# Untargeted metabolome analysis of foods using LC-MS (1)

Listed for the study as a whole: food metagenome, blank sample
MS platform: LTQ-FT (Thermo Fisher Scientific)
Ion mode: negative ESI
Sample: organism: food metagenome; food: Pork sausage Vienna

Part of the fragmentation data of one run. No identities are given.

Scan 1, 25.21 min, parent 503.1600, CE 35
232.179 | 13;
235.129 | 30;
285.045 | 30;
307.136 | 6;
313.202 | 32;
323.037 | 100;
341.114 | 9;
355.252 | 5;
369.114 | 16;
379.938 | 19;
387.428 | 8;
412.751 | 20;
428.932 | 26;
435.295 | 65;
447.919 | 18;
457.075 | 60;
458.189 | 8;
459.195 | 26;
467.354 | 7;
475.131 | 31;
485.160 | 28;
493.568 | 26

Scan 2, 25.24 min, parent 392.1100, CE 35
128.162 | 9;
142.916 | 4;
171.952 | 2;
209.957 | 6;
218.002 | 4;
254.090 | 86;
263.309 | 3;
272.177 | 100;
288.057 | 4;
303.980 | 2;
306.093 | 62;
306.909 | 2;
308.308 | 2;
320.117 | 7;
346.223 | 11;
347.963 | 2;
348.803 | 3;
356.072 | 2;
358.312 | 3;
364.128 | 3;
374.170 | 28;
375.051 | 5

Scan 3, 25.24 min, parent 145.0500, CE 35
58.902 | 1;
70.906 | 3;
82.937 | 4;
96.881 | 2;
98.974 | 5;
100.898 | 23;
126.894 | 100

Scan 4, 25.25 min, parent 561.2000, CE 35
262.786 | 18;
298.908 | 26;
377.380 | 20;
394.886 | 24;
396.013 | 43;
432.227 | 18;
434.958 | 30;
445.879 | 100;
461.234 | 18;
470.164 | 15;
470.929 | 13;
475.573 | 31;
491.935 | 25;
493.239 | 13;
501.249 | 24;
515.148 | 41;
517.278 | 15;
525.277 | 69;
529.544 | 13;
540.557 | 24;
542.216 | 17;
543.035 | 42

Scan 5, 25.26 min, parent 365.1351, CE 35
190.798 | 4;
196.239 | 1;
197.937 | 2;
215.138 | 4;
225.284 | 1;
225.943 | 1;
235.087 | 3;
245.161 | 42;
246.109 | 100;
276.167 | 8;
277.059 | 2;
278.870 | 2;
282.110 | 3;
320.034 | 2;
324.150 | 2;
331.401 | 1;
348.220 | 13

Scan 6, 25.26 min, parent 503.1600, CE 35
161.056 | 7;
171.117 | 18;
220.952 | 14;
232.055 | 7;
251.038 | 15;
281.252 | 8;
323.161 | 100;
329.228 | 9;
337.928 | 10;
383.376 | 13;
400.024 | 6;
405.855 | 27;
412.126 | 10;
429.271 | 10;
454.957 | 15;
457.161 | 28;
459.203 | 17;
462.234 | 36;
468.323 | 11;
484.030 | 27;
485.137 | 94;
494.557 | 30

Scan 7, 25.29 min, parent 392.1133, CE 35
118.927 | 1;
126.138 | 2;
128.025 | 2;
143.027 | 3;
146.084 | 1;
167.059 | 1;
179.135 | 5;
180.232 | 2;
185.140 | 1;
209.986 | 7;
249.978 | 3;
254.053 | 72;
263.020 | 2;
272.165 | 100;
277.018 | 3;
288.161 | 6;
306.198 | 56;
324.273 | 1;
348.288 | 2;
357.124 | 1;
358.084 | 2;
374.241 | 11

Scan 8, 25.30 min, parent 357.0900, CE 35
208.054 | 12;
209.097 | 14;
225.927 | 11;
245.216 | 5;
265.994 | 8;
267.231 | 49;
271.044 | 11;
271.854 | 9;
278.968 | 14;
279.998 | 8;
283.099 | 15;
289.125 | 8;
295.033 | 6;
299.118 | 17;
311.059 | 88;
314.976 | 6;
317.133 | 8;
318.833 | 6;
319.804 | 8;
325.219 | 9;
326.972 | 5;
339.216 | 100

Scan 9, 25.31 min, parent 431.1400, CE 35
135.031 | 5;
141.835 | 6;
161.107 | 35;
178.995 | 6;
272.139 | 10;
273.201 | 15;
293.286 | 8;
299.127 | 9;
311.164 | 6;
341.188 | 100;
351.209 | 12;
363.125 | 13;
369.283 | 12;
371.146 | 7;
385.282 | 21;
386.861 | 16;
393.261 | 5;
394.815 | 6;
399.304 | 7;
401.351 | 7;
412.434 | 82;
413.348 | 40

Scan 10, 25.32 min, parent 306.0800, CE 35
128.082 | 6;
143.056 | 14;
144.937 | 4;
159.890 | 2;
177.038 | 12;
178.960 | 6;
190.898 | 5;
192.055 | 2;
210.031 | 10;
216.176 | 2;
217.011 | 3;
219.947 | 4;
222.134 | 7;
228.023 | 10;
254.182 | 77;
261.144 | 3;
261.747 | 2;
262.909 | 7;
268.060 | 3;
270.207 | 4;
272.056 | 100;
288.077 | 77

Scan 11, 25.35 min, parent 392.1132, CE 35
128.017 | 4;
143.024 | 3;
178.994 | 9;
210.057 | 2;
212.855 | 1;
254.067 | 50;
256.156 | 1;
263.153 | 3;
272.200 | 100;
288.122 | 7;
303.005 | 1;
306.132 | 54;
308.225 | 2;
328.890 | 1;
374.068 | 19

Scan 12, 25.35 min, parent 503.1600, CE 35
162.111 | 35;
179.195 | 68;
292.156 | 12;
309.277 | 70;
323.244 | 45;
337.078 | 19;
341.153 | 21;
358.361 | 18;
359.714 | 14;
387.290 | 52;
411.030 | 23;
413.203 | 35;
415.137 | 9;
419.150 | 71;
426.267 | 21;
429.191 | 10;
441.685 | 47;
457.026 | 12;
459.147 | 80;
467.175 | 69;
485.245 | 100;
486.326 | 23

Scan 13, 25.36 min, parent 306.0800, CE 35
128.037 | 8;
143.085 | 10;
145.028 | 6;
177.063 | 10;
179.053 | 8;
184.077 | 3;
194.064 | 3;
197.084 | 5;
209.033 | 3;
213.167 | 8;
217.154 | 5;
222.135 | 15;
228.053 | 9;
231.115 | 4;
254.107 | 100;
259.836 | 3;
262.005 | 7;
268.077 | 3;
270.062 | 8;
272.160 | 76;
275.974 | 9;
288.169 | 77

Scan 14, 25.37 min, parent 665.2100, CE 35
215.177 | 23;
273.112 | 13;
276.980 | 19;
306.168 | 17;
329.353 | 24;
383.231 | 51;
398.187 | 35;
408.866 | 15;
409.490 | 13;
427.458 | 30;
471.497 | 22;
484.977 | 27;
503.285 | 34;
523.166 | 46;
527.364 | 34;
538.920 | 35;
567.188 | 27;
575.108 | 24;
618.766 | 46;
622.359 | 33;
629.267 | 89;
647.511 | 100

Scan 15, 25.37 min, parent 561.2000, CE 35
279.194 | 13;
305.925 | 6;
411.242 | 9;
415.175 | 23;
416.290 | 28;
422.103 | 4;
429.326 | 34;
463.183 | 30;
486.806 | 10;
496.321 | 8;
497.950 | 19;
512.391 | 41;
517.262 | 24;
523.291 | 23;
524.856 | 16;
526.086 | 19;
530.491 | 19;
542.484 | 100;
543.248 | 17;
553.284 | 28

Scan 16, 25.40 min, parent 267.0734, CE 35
135.018 | 100;
137.889 | 1;
230.826 | 2;
248.945 | 2

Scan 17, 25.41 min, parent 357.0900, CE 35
179.837 | 8;
203.012 | 8;
209.083 | 29;
221.122 | 13;
228.053 | 6;
235.250 | 6;
237.105 | 6;
241.083 | 6;
267.195 | 66;
269.045 | 12;
280.197 | 22;
281.155 | 26;
284.992 | 7;
289.339 | 7;
300.301 | 6;
310.988 | 36;
312.262 | 6;
321.273 | 15;
322.336 | 16;
327.330 | 7;
339.271 | 100;
340.167 | 11

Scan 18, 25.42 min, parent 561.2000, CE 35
305.059 | 10;
306.231 | 19;
356.943 | 96;
401.235 | 28;
425.119 | 45;
431.866 | 64;
441.094 | 21;
471.189 | 41;
475.981 | 25;
487.544 | 49;
514.293 | 15;
522.960 | 60;
525.558 | 67;
529.509 | 40;
537.808 | 100;
542.083 | 31;
543.225 | 29

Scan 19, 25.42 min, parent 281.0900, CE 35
124.965 | 1;
134.929 | 100;
136.013 | 1;
145.022 | 2;
179.058 | 3;
191.170 | 2;
209.193 | 4;
213.010 | 2;
219.272 | 4;
221.042 | 4;
222.096 | 2;
224.871 | 1;
231.110 | 2;
234.957 | 15;
237.194 | 34;
242.937 | 4;
248.998 | 14;
263.006 | 16;
263.955 | 10

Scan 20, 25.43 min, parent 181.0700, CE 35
59.021 | 9;
70.897 | 22;
72.983 | 4;
82.977 | 3;
88.866 | 51;
100.925 | 98;
103.000 | 4;
109.069 | 3;
112.983 | 17;
114.948 | 14;
118.922 | 44;
121.159 | 4;
126.929 | 10;
130.914 | 22;
136.891 | 14;
143.080 | 12;
145.042 | 5;
149.103 | 10;
154.027 | 3;
161.001 | 8;
163.062 | 100;
163.938 | 3

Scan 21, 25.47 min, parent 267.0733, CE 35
134.929 | 100;
154.048 | 2;
160.837 | 1;
198.902 | 1;
220.999 | 2;
223.123 | 4;
230.830 | 2;
249.083 | 2

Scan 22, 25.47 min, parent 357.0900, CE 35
209.064 | 14;
211.113 | 12;
220.828 | 6;
225.284 | 5;
245.294 | 18;
255.165 | 5;
267.096 | 100;
280.253 | 57;
282.322 | 12;
283.293 | 9;
295.357 | 47;
302.275 | 11;
311.050 | 87;
312.154 | 16;
313.166 | 58;
323.122 | 50;
328.941 | 48;
339.263 | 65;
340.254 | 31

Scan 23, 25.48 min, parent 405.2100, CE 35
137.056 | 5;
165.005 | 31;
193.111 | 100;
215.842 | 6;
259.011 | 5;
267.090 | 4;
268.858 | 2;
277.142 | 2;
290.253 | 3;
290.865 | 6;
295.022 | 2;
307.221 | 8;
308.887 | 8;
334.006 | 3;
337.149 | 5;
346.970 | 5;
359.081 | 8;
360.375 | 6;
361.388 | 7;
362.062 | 3;
369.184 | 3;
387.314 | 4

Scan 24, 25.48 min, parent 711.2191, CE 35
449.159 | 5;
547.126 | 4;
563.244 | 21;
565.056 | 7;
580.050 | 7;
614.179 | 12;
622.043 | 10;
631.088 | 13;
640.151 | 8;
640.802 | 5;
647.991 | 9;
666.154 | 29;
667.335 | 12;
673.811 | 7;
675.803 | 9;
676.594 | 13;
677.844 | 8;
682.322 | 9;
689.804 | 10;
693.541 | 100;
694.401 | 56;
695.489 | 11

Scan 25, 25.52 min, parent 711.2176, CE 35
351.230 | 12;
443.138 | 10;
510.296 | 21;
563.528 | 7;
573.463 | 13;
610.472 | 6;
615.063 | 13;
627.251 | 9;
638.305 | 26;
665.178 | 9;
672.793 | 22;
674.747 | 17;
676.397 | 43;
692.493 | 98;
693.363 | 100

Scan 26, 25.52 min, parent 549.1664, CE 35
181.079 | 2;
224.049 | 2;
322.993 | 3;
341.130 | 12;
341.896 | 2;
401.003 | 3;
425.333 | 2;
429.387 | 3;
434.356 | 2;
435.410 | 2;
442.934 | 6;
474.346 | 3;
475.829 | 2;
476.932 | 8;
481.069 | 4;
503.015 | 100;
513.067 | 12;
515.160 | 11;
519.351 | 2;
530.591 | 4;
531.739 | 4;
532.642 | 6

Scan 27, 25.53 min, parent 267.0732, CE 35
135.007 | 100;
165.098 | 1;
184.882 | 1;
206.915 | 1;
222.931 | 2;
230.990 | 4;
248.936 | 4

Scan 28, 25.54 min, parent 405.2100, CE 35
153.921 | 2;
165.069 | 63;
193.123 | 100;
221.004 | 3;
239.930 | 3;
250.221 | 5;
254.147 | 5;
259.320 | 3;
289.007 | 10;
290.264 | 9;
307.372 | 12;
312.186 | 8;
315.354 | 4;
332.801 | 3;
337.108 | 3;
358.998 | 15;
361.232 | 17;
362.218 | 10;
370.985 | 3;
375.231 | 10;
386.991 | 9;
388.298 | 10

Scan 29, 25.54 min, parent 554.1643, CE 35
253.946 | 10;
272.133 | 15;
306.255 | 6;
354.418 | 2;
374.366 | 2;
380.289 | 3;
390.451 | 1;
392.255 | 100;
425.457 | 2;
434.259 | 17;
443.254 | 2;
444.222 | 4;
456.338 | 4;
464.360 | 23;
492.303 | 19;
494.445 | 3;
508.049 | 4;
509.351 | 1;
510.009 | 6;
512.561 | 3;
536.068 | 22;
537.037 | 5

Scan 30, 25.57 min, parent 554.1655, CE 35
254.276 | 6;
272.174 | 12;
300.091 | 2;
306.128 | 3;
326.283 | 2;
336.269 | 2;
372.139 | 3;
374.212 | 6;
392.291 | 100;
416.027 | 3;
434.314 | 10;
460.814 | 3;
462.308 | 3;
464.219 | 18;
474.382 | 4;
492.209 | 12;
494.185 | 6;
508.070 | 3;
510.161 | 5;
518.299 | 5;
535.553 | 12;
536.301 | 16

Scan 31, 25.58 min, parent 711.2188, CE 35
283.247 | 19;
341.234 | 53;
380.329 | 17;
394.224 | 21;
443.426 | 32;
565.109 | 100;
569.379 | 24;
581.023 | 36;
582.493 | 17;
596.782 | 25;
605.211 | 44;
632.587 | 33;
637.273 | 48;
638.211 | 24;
641.937 | 29;
664.820 | 82;
665.471 | 83;
666.303 | 71;
667.147 | 53;
681.503 | 59;
692.705 | 30;
693.527 | 69

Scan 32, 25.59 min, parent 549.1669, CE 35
208.234 | 2;
263.301 | 2;
328.223 | 2;
330.922 | 2;
341.031 | 5;
425.288 | 4;
437.065 | 2;
442.960 | 9;
453.023 | 2;
459.346 | 3;
464.815 | 5;
468.896 | 4;
487.416 | 4;
503.149 | 100;
504.356 | 2;
505.014 | 3;
506.280 | 9;
511.940 | 3;
513.293 | 2;
514.320 | 1;
530.290 | 11;
531.403 | 17

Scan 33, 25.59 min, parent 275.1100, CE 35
138.148 | 1;
146.075 | 4;
153.998 | 100;
157.123 | 2;
164.183 | 4;
166.933 | 1;
172.948 | 1;
186.019 | 1;
197.105 | 4;
200.884 | 2;
202.925 | 2;
208.045 | 13;
215.097 | 2;
217.181 | 9;
229.070 | 9;
231.063 | 9;
231.950 | 2;
239.027 | 4;
240.011 | 2;
241.132 | 9;
247.035 | 2;
257.141 | 18

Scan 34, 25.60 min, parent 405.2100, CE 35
136.912 | 2;
165.080 | 20;
189.206 | 3;
193.079 | 100;
211.148 | 2;
241.109 | 2;
255.081 | 6;
271.115 | 2;
287.353 | 2;
290.227 | 3;
305.286 | 2;
307.169 | 17;
318.923 | 3;
327.082 | 2;
334.230 | 9;
337.152 | 3;
359.149 | 4;
361.018 | 5;
368.003 | 4;
369.213 | 10;
387.302 | 6;
388.237 | 4

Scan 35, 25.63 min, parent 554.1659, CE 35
254.103 | 7;
272.273 | 12;
306.258 | 3;
336.184 | 2;
360.257 | 2;
372.198 | 2;
374.183 | 4;
388.256 | 1;
390.238 | 3;
392.172 | 100;
423.966 | 2;
434.263 | 12;
444.254 | 2;
446.242 | 1;
464.257 | 15;
474.125 | 2;
492.315 | 13;
507.785 | 3;
510.043 | 7;
518.194 | 3;
535.190 | 4;
536.159 | 9

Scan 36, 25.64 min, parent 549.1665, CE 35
163.126 | 1;
262.828 | 2;
340.876 | 3;
348.304 | 2;
369.312 | 1;
383.854 | 2;
386.969 | 6;
388.059 | 3;
416.347 | 2;
423.405 | 2;
442.964 | 2;
472.968 | 2;
502.975 | 100;
503.774 | 1;
507.183 | 3;
511.491 | 1;
516.887 | 9;
530.997 | 3;
532.158 | 1;
539.423 | 4

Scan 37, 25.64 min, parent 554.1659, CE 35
272.252 | 9;
273.189 | 2;
306.255 | 5;
306.978 | 6;
372.141 | 6;
373.241 | 2;
378.351 | 2;
392.162 | 100;
393.289 | 43;
434.157 | 7;
435.178 | 5;
462.227 | 4;
464.263 | 10;
465.214 | 6;
475.178 | 2;
492.275 | 9;
493.556 | 6;
506.286 | 2;
509.176 | 4;
509.935 | 7;
536.254 | 3;
537.308 | 6

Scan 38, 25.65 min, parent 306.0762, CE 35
127.965 | 10;
143.156 | 16;
154.127 | 3;
160.041 | 18;
176.972 | 9;
179.149 | 5;
210.269 | 3;
213.147 | 5;
216.783 | 10;
222.049 | 6;
227.983 | 3;
231.016 | 2;
254.071 | 100;
259.926 | 5;
261.899 | 10;
263.031 | 4;
267.991 | 5;
270.009 | 8;
272.215 | 76;
273.998 | 4;
277.239 | 5;
288.210 | 77

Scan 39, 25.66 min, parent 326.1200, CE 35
161.054 | 6;
164.130 | 26;
171.086 | 4;
184.973 | 4;
190.212 | 3;
193.197 | 4;
197.186 | 4;
198.234 | 7;
222.160 | 4;
234.079 | 5;
235.979 | 100;
251.883 | 4;
262.897 | 7;
266.313 | 6;
268.191 | 4;
278.238 | 83;
280.025 | 16;
281.249 | 9;
282.099 | 8;
288.029 | 13;
290.324 | 6;
308.012 | 9

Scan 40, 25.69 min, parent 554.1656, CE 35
254.186 | 10;
271.971 | 9;
273.136 | 2;
306.177 | 6;
354.015 | 2;
373.069 | 4;
375.189 | 2;
392.200 | 100;
393.182 | 32;
416.205 | 5;
434.194 | 7;
462.071 | 2;
464.264 | 11;
465.148 | 3;
474.089 | 3;
492.351 | 12;
493.237 | 6;
510.728 | 2;
511.569 | 2;
519.191 | 3;
536.233 | 8;
537.299 | 11

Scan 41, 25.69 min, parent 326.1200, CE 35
146.900 | 1;
164.054 | 20;
206.081 | 7;
208.922 | 3;
214.114 | 15;
224.269 | 3;
234.997 | 3;
236.137 | 100;
239.122 | 4;
239.794 | 10;
248.057 | 4;
253.062 | 2;
258.314 | 3;
260.165 | 3;
266.095 | 5;
278.122 | 86;
280.166 | 8;
281.855 | 9;
290.029 | 2;
296.282 | 2;
297.762 | 2;
308.211 | 14

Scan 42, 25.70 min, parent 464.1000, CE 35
143.812 | 2;
178.963 | 1;
213.865 | 2;
250.833 | 2;
280.322 | 2;
296.231 | 1;
306.159 | 5;
328.063 | 4;
340.096 | 9;
358.359 | 7;
374.288 | 1;
377.025 | 1;
392.220 | 100;
405.377 | 1;
413.952 | 3;
418.194 | 3;
420.357 | 1;
430.020 | 3;
434.024 | 2;
444.459 | 5;
446.277 | 5

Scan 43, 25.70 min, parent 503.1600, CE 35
177.962 | 8;
242.243 | 11;
295.184 | 12;
296.951 | 10;
323.236 | 100;
341.065 | 7;
405.241 | 10;
411.863 | 10;
412.991 | 11;
419.211 | 14;
429.221 | 23;
436.276 | 10;
440.331 | 6;
441.798 | 16;
456.864 | 36;
459.219 | 41;
467.391 | 26;
471.146 | 9;
485.151 | 37;
485.990 | 19;
493.245 | 13;
493.892 | 56

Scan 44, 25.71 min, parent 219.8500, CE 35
87.988 | 7;
88.951 | 10;
96.925 | 1;
110.053 | 2;
112.064 | 4;
123.075 | 3;
142.048 | 2;
148.189 | 2;
163.881 | 4;
171.103 | 3;
173.000 | 49;
175.101 | 12;
176.122 | 3;
181.880 | 2;
188.221 | 2;
190.002 | 3;
191.236 | 4;
192.186 | 2;
201.835 | 100;
202.885 | 11;
203.921 | 5;
204.893 | 8

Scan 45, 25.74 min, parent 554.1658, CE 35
254.088 | 3;
272.086 | 9;
326.261 | 2;
354.249 | 3;
372.297 | 6;
374.327 | 4;
375.263 | 2;
392.164 | 100;
393.163 | 31;
416.178 | 3;
420.151 | 2;
434.236 | 8;
435.234 | 3;
459.290 | 2;
462.190 | 5;
464.309 | 16;
465.229 | 3;
468.277 | 2;
492.284 | 8;
493.267 | 4;
510.298 | 4;
536.247 | 10

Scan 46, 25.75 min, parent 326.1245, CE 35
100.903 | 5;
145.874 | 4;
161.025 | 10;
164.060 | 85;
198.894 | 6;
211.104 | 2;
218.062 | 6;
236.064 | 100;
238.996 | 7;
241.075 | 2;
242.304 | 6;
257.894 | 2;
260.225 | 4;
265.961 | 6;
268.038 | 23;
278.258 | 66;
279.911 | 6;
282.199 | 8;
290.117 | 14;
292.225 | 8;
306.027 | 3;
308.170 | 35

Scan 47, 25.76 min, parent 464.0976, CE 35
153.081 | 2;
194.068 | 1;
250.181 | 2;
300.266 | 4;
306.317 | 3;
312.222 | 1;
328.153 | 1;
340.208 | 11;
342.022 | 4;
358.167 | 3;
389.372 | 4;
392.296 | 100;
399.465 | 2;
405.938 | 2;
409.376 | 1;
414.361 | 2;
420.354 | 2;
426.360 | 1;
428.263 | 1;
445.655 | 1

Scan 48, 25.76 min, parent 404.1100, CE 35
254.076 | 7;
272.176 | 8;
276.198 | 1;
288.178 | 9;
306.148 | 100;
318.931 | 1;
319.991 | 1;
321.072 | 1;
359.985 | 1;
385.264 | 1;
386.218 | 13

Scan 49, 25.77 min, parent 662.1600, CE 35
224.129 | 8;
252.112 | 3;
254.116 | 3;
286.154 | 3;
309.132 | 32;
355.408 | 7;
357.214 | 12;
389.141 | 100;
407.133 | 4;
414.377 | 2;
482.477 | 3;
489.217 | 3;
526.219 | 5;
533.145 | 18;
564.393 | 16;
582.207 | 5;
615.809 | 4;
617.535 | 7;
624.160 | 2;
626.198 | 3;
644.134 | 39;
645.375 | 3

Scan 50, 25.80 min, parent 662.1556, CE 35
254.218 | 2;
277.030 | 3;
309.181 | 21;
355.177 | 10;
357.278 | 23;
389.130 | 100;
399.268 | 3;
418.359 | 5;
478.332 | 3;
515.115 | 10;
533.172 | 16;
533.959 | 5;
564.307 | 45;
572.872 | 4;
587.028 | 3;
607.895 | 6;
616.041 | 4;
617.565 | 5;
626.558 | 2;
631.858 | 8;
634.088 | 8;
644.271 | 59

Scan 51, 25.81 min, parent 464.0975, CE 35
153.003 | 3;
263.862 | 1;
272.076 | 1;
288.115 | 1;
306.200 | 2;
326.136 | 3;
335.155 | 1;
340.228 | 6;
342.174 | 6;
358.328 | 3;
389.117 | 2;
389.835 | 1;
392.158 | 100;
403.147 | 2;
404.197 | 1;
406.280 | 3;
414.172 | 4;
428.481 | 2;
432.379 | 2;
445.804 | 2;
446.420 | 2

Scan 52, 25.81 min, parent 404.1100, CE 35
254.143 | 6;
262.042 | 1;
272.198 | 12;
288.123 | 12;
306.125 | 100;
336.263 | 3;
386.069 | 18

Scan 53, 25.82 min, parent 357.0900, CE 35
137.010 | 7;
146.068 | 5;
152.134 | 17;
200.167 | 13;
209.156 | 14;
211.121 | 10;
223.250 | 6;
228.885 | 11;
241.286 | 7;
242.122 | 10;
245.255 | 13;
261.129 | 10;
267.173 | 46;
279.863 | 14;
311.034 | 45;
313.074 | 55;
314.142 | 11;
321.106 | 8;
322.092 | 40;
326.220 | 6;
329.164 | 35;
339.001 | 100

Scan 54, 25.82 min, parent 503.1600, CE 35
160.886 | 10;
208.995 | 12;
221.082 | 7;
229.874 | 10;
269.962 | 19;
280.122 | 8;
293.191 | 14;
323.247 | 17;
326.136 | 44;
328.130 | 17;
354.127 | 7;
390.739 | 8;
405.233 | 23;
413.432 | 9;
414.231 | 26;
415.027 | 46;
425.259 | 16;
429.344 | 67;
435.363 | 15;
473.424 | 11;
485.309 | 100;
493.916 | 14

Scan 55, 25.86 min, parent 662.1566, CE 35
227.009 | 3;
254.103 | 4;
275.111 | 5;
285.815 | 2;
309.223 | 17;
333.840 | 4;
355.153 | 4;
357.213 | 4;
371.256 | 8;
389.169 | 100;
452.321 | 4;
475.578 | 2;
530.322 | 2;
533.300 | 14;
546.202 | 9;
562.490 | 1;
564.296 | 16;
617.890 | 3;
626.544 | 1;
643.151 | 5;
644.318 | 28;
652.866 | 4

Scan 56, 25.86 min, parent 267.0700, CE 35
134.904 | 100;
169.122 | 1;
204.891 | 1;
223.006 | 4;
230.785 | 4;
231.918 | 2;
237.159 | 1;
248.909 | 6

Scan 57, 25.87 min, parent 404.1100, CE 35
128.112 | 1;
177.039 | 2;
253.991 | 4;
272.239 | 18;
288.016 | 10;
306.193 | 100;
313.872 | 4;
345.040 | 2;
346.338 | 2;
359.002 | 2;
360.036 | 2;
361.886 | 1;
368.129 | 2;
386.168 | 10;
387.075 | 3

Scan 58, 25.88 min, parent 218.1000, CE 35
70.944 | 4;
87.897 | 100;
145.978 | 8;
173.957 | 1;
182.965 | 1;
187.078 | 3;
188.132 | 8;
199.882 | 4;
202.843 | 2

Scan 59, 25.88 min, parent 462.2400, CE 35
138.971 | 24;
153.029 | 100;
165.078 | 11;
193.229 | 67;
204.205 | 14;
205.841 | 9;
250.272 | 38;
304.271 | 19;
306.077 | 17;
312.234 | 14;
326.216 | 42;
327.000 | 23;
347.216 | 9;
372.212 | 15;
378.104 | 10;
394.457 | 9;
415.916 | 19;
418.339 | 27;
419.412 | 10;
426.437 | 22;
443.894 | 36;
445.137 | 11

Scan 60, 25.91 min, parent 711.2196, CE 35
280.866 | 4;
348.250 | 3;
452.342 | 11;
473.091 | 11;
484.266 | 6;
491.793 | 19;
503.056 | 4;
533.782 | 22;
549.525 | 4;
565.212 | 3;
594.130 | 4;
597.390 | 20;
605.200 | 9;
621.042 | 8;
665.240 | 100;
666.785 | 9;
673.231 | 10;
674.752 | 40;
675.500 | 8;
681.040 | 6;
687.010 | 27;
693.500 | 16

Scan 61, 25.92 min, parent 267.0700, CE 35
135.032 | 100;
169.062 | 3;
179.061 | 1;
191.118 | 1;
205.091 | 1;
220.909 | 2;
222.046 | 1;
222.989 | 7;
230.830 | 2;
249.096 | 2

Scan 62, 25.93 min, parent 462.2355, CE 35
153.106 | 100;
165.048 | 16;
193.138 | 43;
195.077 | 8;
202.886 | 3;
236.062 | 9;
240.158 | 30;
250.226 | 39;
250.943 | 12;
274.830 | 10;
327.165 | 3;
347.316 | 5;
360.954 | 6;
372.231 | 22;
377.942 | 4;
400.751 | 3;
416.152 | 12;
418.365 | 12;
426.033 | 13;
428.125 | 7;
444.062 | 12;
444.752 | 5

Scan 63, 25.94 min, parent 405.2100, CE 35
124.021 | 3;
137.105 | 2;
154.180 | 7;
163.141 | 4;
165.092 | 23;
193.192 | 100;
203.046 | 2;
242.277 | 2;
254.190 | 4;
255.190 | 4;
277.101 | 7;
277.750 | 3;
289.191 | 11;
306.087 | 12;
307.067 | 31;
336.990 | 3;
341.108 | 7;
348.399 | 2;
359.044 | 5;
361.330 | 3;
368.916 | 5;
387.210 | 15
